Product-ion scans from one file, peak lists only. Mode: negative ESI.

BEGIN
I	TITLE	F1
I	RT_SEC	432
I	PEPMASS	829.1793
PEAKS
829.1801 [1.000]
829.5186 [0.400]
END

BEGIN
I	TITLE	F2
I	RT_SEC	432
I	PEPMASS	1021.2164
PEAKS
846.1694 [1.000]
847.1728 [0.275]
1021.2164 [0.248]
END

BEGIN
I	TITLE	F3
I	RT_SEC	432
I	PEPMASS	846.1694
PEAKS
202.0788 [0.283]
846.1692 [1.000]
END

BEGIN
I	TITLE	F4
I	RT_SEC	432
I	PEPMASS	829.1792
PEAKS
829.1791 [1.000]
END

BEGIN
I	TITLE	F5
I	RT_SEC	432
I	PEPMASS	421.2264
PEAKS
80.9652 [1.000]
421.2263 [0.444]
END

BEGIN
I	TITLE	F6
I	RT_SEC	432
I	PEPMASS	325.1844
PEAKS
202.0788 [0.034]
325.1842 [1.000]
END

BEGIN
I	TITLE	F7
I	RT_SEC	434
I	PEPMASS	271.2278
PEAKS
225.2225 [0.259]
271.2281 [1.000]
END

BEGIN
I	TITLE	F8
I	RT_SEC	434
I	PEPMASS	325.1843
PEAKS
183.0119 [0.425]
325.1841 [1.000]
END

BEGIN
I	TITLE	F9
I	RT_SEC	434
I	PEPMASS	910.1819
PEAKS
202.0788 [0.193]
910.1816 [1.000]
END

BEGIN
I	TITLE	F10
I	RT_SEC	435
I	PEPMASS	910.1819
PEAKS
202.0788 [0.184]
910.1817 [1.000]
END

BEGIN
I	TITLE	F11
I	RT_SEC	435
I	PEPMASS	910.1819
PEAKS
910.1820 [1.000]
END

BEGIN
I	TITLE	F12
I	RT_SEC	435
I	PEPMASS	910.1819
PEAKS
202.0788 [0.281]
910.1820 [1.000]
END

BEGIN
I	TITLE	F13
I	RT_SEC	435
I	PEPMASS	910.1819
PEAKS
202.0788 [0.167]
910.1817 [1.000]
END

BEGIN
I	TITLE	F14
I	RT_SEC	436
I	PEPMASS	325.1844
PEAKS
325.1844 [1.000]
END

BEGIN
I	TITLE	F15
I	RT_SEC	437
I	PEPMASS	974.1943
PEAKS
202.0788 [0.100]
974.1944 [1.000]
END

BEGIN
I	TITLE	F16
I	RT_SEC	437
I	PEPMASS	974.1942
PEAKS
202.0788 [0.125]
974.1942 [1.000]
END

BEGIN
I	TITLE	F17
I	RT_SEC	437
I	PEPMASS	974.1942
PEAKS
928.6005 [0.286]
974.1937 [1.000]
END

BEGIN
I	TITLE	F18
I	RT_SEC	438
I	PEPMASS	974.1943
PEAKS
974.1943 [1.000]
END

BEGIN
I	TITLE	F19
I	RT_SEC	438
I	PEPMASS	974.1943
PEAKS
928.6014 [0.715]
974.1948 [1.000]
END

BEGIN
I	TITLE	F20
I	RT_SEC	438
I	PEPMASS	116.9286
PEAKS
116.9286 [1.000]
END

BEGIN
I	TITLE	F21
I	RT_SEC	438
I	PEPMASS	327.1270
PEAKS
99.9259 [0.487]
115.9207 [0.287]
116.9286 [1.000]
202.0788 [0.148]
327.1271 [0.957]
END

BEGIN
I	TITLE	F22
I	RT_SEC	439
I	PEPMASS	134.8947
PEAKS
134.8662 [0.165]
134.8949 [1.000]
END

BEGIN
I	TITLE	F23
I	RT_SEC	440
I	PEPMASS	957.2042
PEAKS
202.0788 [1.000]
771.1566 [0.974]
END

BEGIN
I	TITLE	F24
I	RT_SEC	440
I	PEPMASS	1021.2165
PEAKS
1021.2166 [1.000]
END

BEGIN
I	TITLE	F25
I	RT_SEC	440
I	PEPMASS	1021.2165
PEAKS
1021.2173 [1.000]
END

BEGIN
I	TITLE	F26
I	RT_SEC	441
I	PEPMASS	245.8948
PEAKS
61.9884 [1.000]
245.8949 [0.231]
END

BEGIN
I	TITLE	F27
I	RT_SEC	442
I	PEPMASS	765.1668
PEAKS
765.1667 [1.000]
END

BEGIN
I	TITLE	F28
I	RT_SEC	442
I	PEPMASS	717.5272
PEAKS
716.5241 [1.000]
717.5274 [0.448]
END

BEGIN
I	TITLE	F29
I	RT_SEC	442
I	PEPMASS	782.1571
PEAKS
765.1670 [1.000]
766.1697 [0.228]
782.1570 [0.950]
END

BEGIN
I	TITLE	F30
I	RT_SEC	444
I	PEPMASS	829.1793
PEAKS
829.1807 [1.000]
829.5221 [0.504]
END

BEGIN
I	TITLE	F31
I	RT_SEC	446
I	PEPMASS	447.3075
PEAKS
447.3075 [1.000]
END

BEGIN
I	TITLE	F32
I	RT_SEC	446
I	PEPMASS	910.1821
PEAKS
910.1821 [1.000]
END

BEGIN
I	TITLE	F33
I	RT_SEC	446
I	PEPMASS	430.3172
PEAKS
430.3172 [1.000]
END

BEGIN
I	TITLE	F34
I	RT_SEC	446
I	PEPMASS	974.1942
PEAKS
928.6015 [0.504]
974.1956 [1.000]
END

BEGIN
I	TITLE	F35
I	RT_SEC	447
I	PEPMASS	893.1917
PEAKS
893.1918 [1.000]
END

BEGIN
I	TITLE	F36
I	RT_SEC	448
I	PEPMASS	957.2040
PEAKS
957.2040 [1.000]
END

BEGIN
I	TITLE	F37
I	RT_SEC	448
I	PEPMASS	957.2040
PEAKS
957.2041 [1.000]
END

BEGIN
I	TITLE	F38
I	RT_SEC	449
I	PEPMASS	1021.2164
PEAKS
1021.2170 [1.000]
END

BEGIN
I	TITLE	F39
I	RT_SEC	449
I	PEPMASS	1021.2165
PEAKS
1021.2164 [1.000]
END

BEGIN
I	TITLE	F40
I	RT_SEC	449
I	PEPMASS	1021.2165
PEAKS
974.6422 [0.247]
1021.2158 [1.000]
END

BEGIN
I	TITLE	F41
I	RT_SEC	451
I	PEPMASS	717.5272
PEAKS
78.9591 [0.217]
140.0117 [0.108]
202.0788 [0.270]
255.2328 [0.449]
256.2364 [0.257]
281.2485 [1.000]
282.2519 [0.751]
717.5270 [0.954]
END

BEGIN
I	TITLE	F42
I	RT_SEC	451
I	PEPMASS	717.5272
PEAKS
78.9591 [0.234]
202.0788 [0.279]
255.2328 [0.453]
256.2364 [0.279]
281.2486 [0.994]
282.2520 [0.766]
717.5273 [1.000]
END

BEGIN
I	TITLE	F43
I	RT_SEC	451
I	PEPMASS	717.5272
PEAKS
202.0788 [0.446]
255.2327 [0.418]
256.2363 [0.253]
281.2483 [0.977]
282.2518 [0.805]
717.5267 [1.000]
END

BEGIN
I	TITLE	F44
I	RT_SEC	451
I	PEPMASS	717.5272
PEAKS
202.0788 [1.000]
255.2323 [0.315]
281.2486 [0.712]
282.2521 [0.596]
717.5288 [0.609]
END

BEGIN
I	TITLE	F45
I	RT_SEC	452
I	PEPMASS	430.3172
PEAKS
430.3173 [1.000]
END

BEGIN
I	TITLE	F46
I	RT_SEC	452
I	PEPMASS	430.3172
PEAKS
71.0138 [0.580]
101.0244 [0.390]
202.0788 [0.765]
282.2798 [0.368]
354.3007 [1.000]
384.3113 [0.438]
END

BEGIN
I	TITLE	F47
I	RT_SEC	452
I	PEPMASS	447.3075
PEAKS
447.3075 [1.000]
END

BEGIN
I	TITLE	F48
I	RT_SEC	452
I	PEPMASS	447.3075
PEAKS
61.9884 [1.000]
202.0788 [0.130]
END

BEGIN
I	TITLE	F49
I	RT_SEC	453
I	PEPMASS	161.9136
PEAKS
115.9209 [1.000]
161.9137 [0.950]
END

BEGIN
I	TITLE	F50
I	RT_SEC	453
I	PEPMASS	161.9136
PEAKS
115.9208 [1.000]
161.9137 [0.974]
END

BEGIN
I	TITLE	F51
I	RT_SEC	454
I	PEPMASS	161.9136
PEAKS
115.9208 [0.972]
161.9136 [1.000]
END

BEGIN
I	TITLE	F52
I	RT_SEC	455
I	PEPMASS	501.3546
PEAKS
61.9884 [1.000]
202.0788 [0.091]
END

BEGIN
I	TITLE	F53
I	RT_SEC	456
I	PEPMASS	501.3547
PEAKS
484.3644 [0.418]
485.3677 [0.129]
486.3703 [0.016]
501.3546 [1.000]
END

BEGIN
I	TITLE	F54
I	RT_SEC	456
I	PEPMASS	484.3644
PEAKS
438.3587 [1.000]
484.3633 [0.150]
END

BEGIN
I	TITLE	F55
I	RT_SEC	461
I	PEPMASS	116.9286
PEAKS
114.9341 [0.051]
116.9286 [1.000]
END

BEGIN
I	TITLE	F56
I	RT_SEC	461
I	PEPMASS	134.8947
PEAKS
132.9002 [0.052]
134.8947 [1.000]
END

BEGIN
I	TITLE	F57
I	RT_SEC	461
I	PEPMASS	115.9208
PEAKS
113.9263 [0.047]
115.9208 [1.000]
END

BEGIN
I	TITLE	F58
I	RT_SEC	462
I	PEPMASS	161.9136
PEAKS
115.9209 [1.000]
161.9137 [0.937]
END

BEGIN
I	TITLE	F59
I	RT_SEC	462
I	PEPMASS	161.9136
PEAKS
115.9209 [1.000]
161.9138 [0.960]
END

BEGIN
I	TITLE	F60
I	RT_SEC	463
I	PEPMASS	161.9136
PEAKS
115.9208 [1.000]
161.9136 [0.264]
END

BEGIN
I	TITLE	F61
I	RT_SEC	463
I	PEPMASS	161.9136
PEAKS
115.9208 [1.000]
161.9136 [0.297]
END

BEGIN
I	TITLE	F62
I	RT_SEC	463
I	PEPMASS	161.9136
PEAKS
115.9208 [1.000]
161.9136 [0.249]
END

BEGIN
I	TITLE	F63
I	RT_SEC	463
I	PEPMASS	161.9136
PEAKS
115.9208 [1.000]
161.9135 [0.258]
END

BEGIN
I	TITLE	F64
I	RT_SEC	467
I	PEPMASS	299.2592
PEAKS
253.2537 [0.241]
299.2594 [1.000]
END

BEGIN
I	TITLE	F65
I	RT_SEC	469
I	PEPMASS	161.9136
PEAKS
115.9207 [0.947]
161.9135 [1.000]
END

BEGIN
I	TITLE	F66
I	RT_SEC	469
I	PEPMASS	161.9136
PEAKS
115.9208 [1.000]
161.9137 [0.970]
END

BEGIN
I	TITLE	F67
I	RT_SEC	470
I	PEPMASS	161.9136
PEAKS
161.9136 [1.000]
END

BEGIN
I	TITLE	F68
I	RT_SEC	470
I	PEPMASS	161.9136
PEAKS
115.9208 [1.000]
161.9137 [0.926]
END

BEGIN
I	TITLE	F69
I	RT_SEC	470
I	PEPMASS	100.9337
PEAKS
99.9259 [1.000]
100.9259 [0.139]
100.9338 [0.194]
END

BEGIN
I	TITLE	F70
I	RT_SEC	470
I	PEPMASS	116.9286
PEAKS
73.0295 [0.075]
99.9259 [0.207]
116.9288 [1.000]
END

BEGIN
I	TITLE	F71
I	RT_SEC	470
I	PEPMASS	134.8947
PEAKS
134.8678 [0.034]
134.8948 [1.000]
135.0423 [0.021]
END

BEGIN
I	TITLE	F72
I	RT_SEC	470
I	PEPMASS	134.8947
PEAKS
134.8676 [0.048]
134.8949 [1.000]
135.0425 [0.027]
END

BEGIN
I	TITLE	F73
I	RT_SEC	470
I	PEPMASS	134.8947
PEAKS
134.8678 [0.038]
134.8949 [1.000]
135.0426 [0.028]
END

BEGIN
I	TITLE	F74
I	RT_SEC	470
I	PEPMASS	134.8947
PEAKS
134.8676 [0.047]
134.8949 [1.000]
135.0425 [0.029]
END

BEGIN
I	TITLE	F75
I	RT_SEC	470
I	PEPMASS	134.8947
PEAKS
134.8660 [0.053]
134.8949 [1.000]
135.0425 [0.033]
END

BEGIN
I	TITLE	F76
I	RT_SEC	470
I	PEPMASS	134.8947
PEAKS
134.8658 [0.059]
134.8948 [1.000]
135.0424 [0.046]
END

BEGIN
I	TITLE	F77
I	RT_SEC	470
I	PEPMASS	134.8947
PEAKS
134.8669 [0.081]
134.8949 [1.000]
135.0425 [0.053]
END

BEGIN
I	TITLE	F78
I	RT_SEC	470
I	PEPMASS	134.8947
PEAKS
134.8664 [0.112]
134.8948 [1.000]
135.0425 [0.063]
END

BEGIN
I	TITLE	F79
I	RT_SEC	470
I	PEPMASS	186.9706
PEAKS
95.0139 [1.000]
186.9707 [0.435]
END

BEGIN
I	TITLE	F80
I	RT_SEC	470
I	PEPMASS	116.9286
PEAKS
114.9341 [0.050]
116.9286 [1.000]
END

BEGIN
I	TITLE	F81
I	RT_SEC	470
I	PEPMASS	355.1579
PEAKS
113.9263 [0.022]
114.9341 [0.017]
115.9208 [0.430]
116.9286 [0.344]
117.9192 [0.011]
117.9287 [0.034]
186.9706 [0.047]
353.1635 [0.046]
355.1580 [1.000]
END

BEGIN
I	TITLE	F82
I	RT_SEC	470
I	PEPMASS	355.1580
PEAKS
99.9258 [0.536]
100.9335 [0.033]
115.9208 [0.275]
116.9286 [0.951]
202.0788 [0.075]
311.1680 [0.020]
355.1579 [1.000]
END

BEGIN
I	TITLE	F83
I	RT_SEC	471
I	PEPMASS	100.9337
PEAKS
80.0016 [0.096]
88.9880 [0.042]
89.0244 [0.054]
93.0207 [0.037]
98.9392 [0.054]
100.9337 [1.000]
END

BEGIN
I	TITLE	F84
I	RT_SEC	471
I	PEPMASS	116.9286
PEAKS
73.0295 [0.021]
99.9258 [0.027]
116.9288 [1.000]
END

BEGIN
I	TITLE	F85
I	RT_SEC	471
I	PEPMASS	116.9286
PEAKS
73.0294 [0.019]
99.9257 [0.032]
116.9287 [1.000]
END

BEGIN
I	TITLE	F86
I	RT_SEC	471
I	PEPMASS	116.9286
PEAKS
73.0296 [0.024]
99.9258 [0.029]
116.9289 [1.000]
END

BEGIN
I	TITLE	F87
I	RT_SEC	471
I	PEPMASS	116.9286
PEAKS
73.0295 [0.029]
99.9258 [0.032]
116.9288 [1.000]
END

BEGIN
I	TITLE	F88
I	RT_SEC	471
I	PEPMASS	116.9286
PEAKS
73.0295 [0.039]
99.9259 [0.030]
116.9288 [1.000]
END

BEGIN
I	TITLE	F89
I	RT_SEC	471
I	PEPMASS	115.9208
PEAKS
113.9263 [0.051]
115.9208 [1.000]
END

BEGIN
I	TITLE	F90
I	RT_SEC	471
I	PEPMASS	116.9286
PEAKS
73.0295 [0.049]
99.9258 [0.028]
116.9288 [1.000]
END

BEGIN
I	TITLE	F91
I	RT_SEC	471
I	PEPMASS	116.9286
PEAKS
73.0295 [0.056]
99.9258 [0.031]
116.9288 [1.000]
END

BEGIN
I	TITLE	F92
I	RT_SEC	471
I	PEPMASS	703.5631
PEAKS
113.9263 [0.051]
115.9208 [1.000]
116.9210 [0.094]
117.9192 [0.027]
117.9287 [0.079]
118.9269 [0.023]
144.9235 [0.406]
145.9236 [0.040]
186.9706 [0.110]
703.5632 [0.054]
END

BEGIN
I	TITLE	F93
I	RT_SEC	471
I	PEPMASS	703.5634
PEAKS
199.1705 [0.560]
635.4491 [1.000]
END

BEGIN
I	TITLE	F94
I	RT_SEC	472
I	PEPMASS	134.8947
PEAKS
132.9002 [0.047]
134.8947 [1.000]
END

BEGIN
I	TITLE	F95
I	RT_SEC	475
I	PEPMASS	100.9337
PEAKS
99.9258 [1.000]
100.9259 [0.172]
100.9338 [0.196]
END

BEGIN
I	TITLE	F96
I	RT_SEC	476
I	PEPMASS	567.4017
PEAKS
61.9884 [1.000]
202.0788 [0.033]
END

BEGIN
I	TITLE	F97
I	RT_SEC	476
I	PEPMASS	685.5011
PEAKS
202.0788 [0.311]
685.5014 [1.000]
END

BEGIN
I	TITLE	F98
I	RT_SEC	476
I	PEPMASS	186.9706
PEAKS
95.0139 [0.556]
186.9708 [1.000]
END

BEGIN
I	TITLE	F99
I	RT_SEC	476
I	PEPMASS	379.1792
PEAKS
97.9315 [0.125]
98.9393 [0.026]
113.9264 [0.053]
114.9342 [0.208]
202.0788 [0.036]
379.1798 [1.000]
END

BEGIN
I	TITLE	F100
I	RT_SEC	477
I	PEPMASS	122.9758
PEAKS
80.0016 [0.070]
99.9257 [0.063]
100.9336 [0.126]
115.0037 [0.091]
115.9208 [1.000]
116.9210 [0.128]
116.9286 [0.771]
117.9287 [0.079]
120.0315 [0.084]
122.9758 [0.098]
END
